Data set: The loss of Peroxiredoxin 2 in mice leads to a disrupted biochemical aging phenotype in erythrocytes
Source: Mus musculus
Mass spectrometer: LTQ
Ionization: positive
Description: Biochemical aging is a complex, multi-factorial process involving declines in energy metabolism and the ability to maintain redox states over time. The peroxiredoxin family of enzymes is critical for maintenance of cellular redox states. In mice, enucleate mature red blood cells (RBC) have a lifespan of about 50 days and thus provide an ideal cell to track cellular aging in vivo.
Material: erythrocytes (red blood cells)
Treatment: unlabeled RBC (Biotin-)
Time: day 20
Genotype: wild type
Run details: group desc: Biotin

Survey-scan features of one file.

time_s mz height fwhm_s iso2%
186 278.3 1.7e4 8 -
186 233.2 1.7e4 10 -
186 321.1 1.3e4 3 -
186 311.2 6.6e3 12 -
186 561.1 4.7e4 3 -
186 563.1 1.7e4 3 16
186 416.2 1.4e4 2 -
186 418.4 1.3e4 13 -
188 495.2 9.3e3 3 -
188 338.2 7.1e3 3 -
188 412.5 6.6e3 6 -
188 495.4 6.6e3 3 -
188 210.0 4.2e4 4 -
188 504.2 1.3e4 2 -
188 410.1 1.2e4 2 -
188 295.2 9.2e3 13 -
188 336.3 7.0e3 3 -
189 264.1 8.0e3 12 -
189 122.2 8.2e3 25 -
190 326.3 8.4e3 3 -
190 462.1 7.4e3 2 -
190 626.9 7.2e3 2 -
190 329.0 1.5e4 2 -
190 248.1 1.5e4 6 -
190 369.3 1.0e4 12 -
190 351.1 9.2e3 3 -
190 332.1 7.7e3 6 -
190 361.3 6.6e3 3 -
190 448.8 5.4e4 2 -
190 561.0 4.3e4 2 -
190 348.1 3.2e4 2 -
190 255.1 2.8e4 3 -
190 563.1 1.3e4 3 -
190 627.6 1.0e4 3 -
190 275.2 9.7e3 6 -
190 317.1 8.7e3 3 -
190 564.1 8.5e3 3 -
190 319.1 7.9e3 3 -
190 352.2 6.6e3 4 -
191 139.1 2.1e4 36 -
191 470.3 1.9e4 3 -
191 632.9 1.3e4 3 -
191 344.2 1.0e4 2 -
191 321.1 8.8e3 6 -
191 284.4 8.5e3 2 -
191 350.4 7.4e3 2 -
191 333.1 7.2e3 3 -
191 360.2 6.2e3 3 -
191 262.1 1.3e4 6 -
191 353.2 6.2e3 4 -
192 188.1 2.5e4 14 -
192 410.4 2.0e4 14 -
193 189.1 1.9e4 14 -
193 320.1 1.4e4 3 -
193 172.2 4.0e4 5 -
193 194.1 3.4e4 20 -
193 345.2 6.4e3 5 -
194 520.3 5.3e4 2 6
194 127.2 1.9e4 23 -
194 226.1 1.9e4 5 -
194 243.1 1.1e4 4 -
194 525.2 9.4e3 2 -
194 460.3 9.0e3 3 -
194 311.3 6.6e3 5 -
194 534.2 5.3e4 3 10
194 411.4 2.1e4 3 -
194 118.2 1.8e4 34 -
194 412.2 9.7e3 3 -
194 294.1 8.5e3 13 -
194 539.3 7.3e3 3 -
195 441.3 1.1e4 2 -
195 548.3 7.7e3 2 -
195 464.2 7.1e3 2 -
195 462.0 6.5e3 4 -
195 526.1 6.0e3 2 -
196 361.2 3.6e4 2 12
196 349.1 1.5e4 2 -
196 383.3 1.4e4 11 -
196 296.2 1.1e4 3 -
196 378.2 7.4e3 1 -
196 114.2 4.5e4 48 -
196 174.1 3.7e4 22 -
196 517.2 9.2e3 2 -
197 407.3 9.3e3 4 -
197 340.5 7.4e3 3 -
197 332.0 6.7e3 10 -
197 390.5 6.2e3 2 -
197 222.1 1.7e4 17 -
198 155.1 2.1e4 35 -
198 343.2 6.1e3 3 -
198 249.1 8.2e3 12 -
198 315.1 6.9e3 13 -
199 560.2 1.2e4 2 -
200 410.9 1.9e4 10 -
200 321.4 7.7e3 5 -
200 564.2 4.1e4 2 8
200 411.7 2.3e4 17 -
200 338.0 6.3e3 7 -
200 578.3 3.9e4 2 7
200 408.3 6.6e3 4 -
201 583.4 9.6e3 3 -
201 504.3 7.5e3 3 -
202 208.1 2.4e4 22 -
202 312.3 9.8e3 8 -
203 157.1 2.9e4 22 -
203 384.3 6.8e3 12 -
204 225.1 1.3e4 35 -
204 209.1 2.9e4 34 -
204 264.0 9.6e3 4 -
204 341.2 9.4e3 4 -
205 193.2 1.6e4 34 -
205 305.1 8.8e3 17 -
205 340.6 8.5e3 4 -
205 608.3 4.1e4 2 -
205 192.1 3.1e4 3 -
205 322.3 8.6e3 9 -
205 140.2 7.7e3 8 -
205 613.3 6.0e3 2 -
206 146.1 2.7e4 3 -
206 622.3 2.6e4 2 -
206 378.0 9.1e3 2 -
206 387.4 6.3e3 11 -
207 149.0 5.8e4 35 -
207 158.2 1.8e4 21 -
207 336.3 6.4e3 13 -
207 394.4 4.9e4 14 -
207 177.0 2.4e4 35 -
207 190.1 1.9e4 21 -
207 271.1 1.3e4 36 -
207 408.2 7.9e3 6 -
207 355.2 7.0e3 4 -
207 292.1 6.5e3 7 -
208 214.1 1.7e4 18 -
208 390.5 7.6e3 4 -
208 326.3 6.9e3 7 -
208 159.1 2.3e4 11 -
208 128.2 1.8e4 4 -
208 311.2 6.6e3 4 -
209 176.1 3.3e4 8 -
209 411.3 2.5e4 7 -
209 407.3 9.3e3 9 -
209 584.0 7.3e3 3 -
209 340.2 6.0e3 3 -
210 453.4 1.1e4 3 -
210 470.1 9.0e3 2 -
210 464.0 3.3e4 3 -
210 175.0 3.2e4 35 -
210 178.1 2.3e4 23 -
210 309.1 8.2e3 28 -
210 545.1 6.5e3 2 -
211 163.1 2.6e4 48 -
211 652.3 2.4e4 2 15
211 141.2 2.2e4 6 -
211 335.2 2.0e4 2 -
211 441.1 9.6e3 3 -
211 303.2 8.7e3 6 -
211 371.2 8.1e3 2 -
211 207.0 2.2e4 21 -
211 342.2 1.4e4 3 -
211 370.2 1.2e4 2 -
211 345.1 7.3e3 5 -
211 161.0 2.4e4 36 -
211 389.3 1.1e4 1 -
211 126.2 8.5e3 21 -
212 253.2 1.2e4 5 -
212 404.5 6.9e3 6 -
213 426.1 5.4e4 3 -
213 424.2 5.1e4 3 -
213 241.0 4.4e4 3 -
213 220.1 3.9e4 2 -
213 449.8 3.2e4 2 -
213 597.8 2.6e4 2 -
213 428.2 2.2e4 3 -
213 599.6 2.2e4 2 -
213 582.1 2.0e4 2 -
213 592.4 1.8e4 3 -
213 450.7 1.7e4 3 -
213 606.7 1.6e4 2 -
213 432.6 1.5e4 3 -
213 420.1 1.4e4 3 -
213 275.1 1.1e4 19 -
213 321.2 1.0e4 2 -
213 466.2 9.6e3 7 -
213 687.7 9.2e3 3 -
213 605.1 7.0e3 2 -
213 665.3 6.9e3 3 -
213 550.2 6.1e3 2 -
213 589.3 6.1e3 2 -
213 315.9 4.9e4 2 -
213 427.2 4.4e4 3 -
213 232.9 3.9e4 2 -
213 361.8 3.8e4 2 -
213 416.2 3.7e4 3 -
213 597.0 3.3e4 2 -
213 419.2 2.9e4 4 -
213 382.0 2.4e4 3 -
213 337.0 1.9e4 4 -
213 602.9 1.5e4 2 -
213 433.4 1.2e4 3 -
213 341.1 1.1e4 3 -
